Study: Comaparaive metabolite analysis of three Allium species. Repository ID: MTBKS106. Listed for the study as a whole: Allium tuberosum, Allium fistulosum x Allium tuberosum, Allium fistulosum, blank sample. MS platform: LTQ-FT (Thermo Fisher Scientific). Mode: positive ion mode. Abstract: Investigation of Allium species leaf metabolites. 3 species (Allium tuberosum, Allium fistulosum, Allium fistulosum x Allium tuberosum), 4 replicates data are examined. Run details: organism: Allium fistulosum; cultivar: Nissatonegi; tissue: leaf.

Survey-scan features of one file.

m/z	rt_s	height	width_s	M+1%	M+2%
810.436	2814	4.2e4	18	-	-
816.215	2814	2.3e4	13	-	-
818.917	2814	1.6e4	38	-	-
556.165	2814	1.2e4	13	-	-
850.234	2814	1.0e4	11	-	-
611.159	2816	2.0e4	22	-	-
391.113	2816	2.0e4	9	-	-
519.132	2816	1.4e4	14	-	-
524.372	2816	1.4e4	18	-	-
570.828	2816	1.1e4	7	-	-
376.023	2818	9.8e3	31	-	-
611.149	2818	9.6e3	29	-	-
537.142	2819	5.1e4	145	-	-
378.029	2819	3.6e4	20	-	-
467.125	2819	1.2e4	9	-	-
594.157	2823	2.0e4	63	-	-
557.172	2823	1.7e4	40	-	-
538.157	2825	2.8e4	357	-	-
619.433	2825	1.5e4	11	-	-
554.196	2825	1.2e4	13	-	-
810.341	2827	1.6e4	82	-	-
198.185	2827	1.3e4	34	-	-
866.265	2827	1.3e4	23	-	-
378.017	2827	1.1e4	22	-	-
850.220	2827	9.7e3	14	-	-
555.167	2828	1.8e4	76	-	-
614.165	2828	1.6e4	45	-	-
593.147	2828	1.0e4	13	-	-
635.432	2830	3.0e4	31	-	-
1071.907	2830	2.7e4	14	-	-
249.206	2830	2.2e4	7	-	-
644.208	2830	1.8e4	36	-	-
1271.731	2830	1.7e4	30	-	-
630.203	2830	1.5e4	43	-	-
811.457	2830	9.7e3	27	-	-
540.939	2832	2.5e4	16	-	-
466.129	2832	2.4e4	18	-	-
371.156	2832	1.4e4	36	-	-
541.282	2834	3.3e4	18	-	-
628.208	2834	1.9e4	27	-	-
776.217	2834	1.0e4	29	-	-
1072.241	2835	2.7e4	16	-	-
481.157	2835	2.2e4	23	-	-
480.151	2835	1.5e4	119	-	-
1102.669	2835	1.4e4	45	-	-
235.186	2835	1.2e4	25	-	-
612.291	2835	1.0e4	49	-	-
382.030	2837	3.2e4	72	-	-
565.406	2837	2.9e4	9	-	-
519.131	2837	2.1e4	20	-	-
308.001	2839	4.0e4	125	-	-
378.028	2839	3.2e4	15	-	-
611.159	2839	2.5e4	44	-	-
818.917	2839	1.9e4	66	-	-
519.152	2839	1.0e4	14	-	-
642.199	2839	1.0e4	16	-	-
607.266	2843	1.9e4	32	-	-
811.440	2843	1.7e4	56	-	-
537.158	2845	2.8e4	76	-	-
463.125	2846	7.0e4	59	-	-
376.032	2846	4.6e4	20	-	-
570.189	2846	1.5e4	58	-	-
609.320	2846	9.7e3	18	-	-
662.441	2848	3.9e4	14	-	-
311.995	2848	1.8e4	40	-	-
461.330	2848	1.2e4	22	-	-
463.115	2848	1.1e4	13	-	-
593.148	2848	9.6e3	29	-	-
541.283	2850	3.4e4	59	-	-
1123.720	2850	2.3e4	36	-	-
445.175	2850	1.7e4	9	-	-
556.157	2850	1.0e4	25	-	-
810.437	2852	3.8e4	281	-	-
539.139	2852	1.6e4	42	-	-
553.597	2852	1.5e4	42	-	-
327.272	2852	1.1e4	27	-	-
298.274	2853	4.5e4	9	-	-
466.131	2853	2.1e4	22	-	-
667.165	2853	1.6e4	46	-	-
595.156	2853	1.4e4	31	-	-
371.156	2853	1.3e4	12	-	-
249.206	2855	2.3e4	40	-	-
519.132	2855	1.8e4	23	-	-
704.225	2855	1.4e4	141	-	-
1124.723	2855	1.4e4	29	-	-
613.156	2857	1.7e4	9	-	-
376.031	2859	4.9e4	11	-	-
382.030	2859	3.4e4	64	-	-
628.219	2859	1.3e4	47	-	-
617.422	2861	3.2e4	44	-	-
463.114	2861	1.8e4	14	-	-
380.043	2861	1.3e4	20	-	-
554.186	2862	2.5e4	143	-	-
556.165	2862	1.9e4	22	-	-
636.436	2862	1.5e4	14	-	-
540.956	2862	1.2e4	38	-	-
568.193	2864	6.9e4	275	33	-
811.406	2864	3.3e4	22	-	-
628.185	2864	2.8e4	67	-	-
311.995	2864	1.4e4	18	-	-
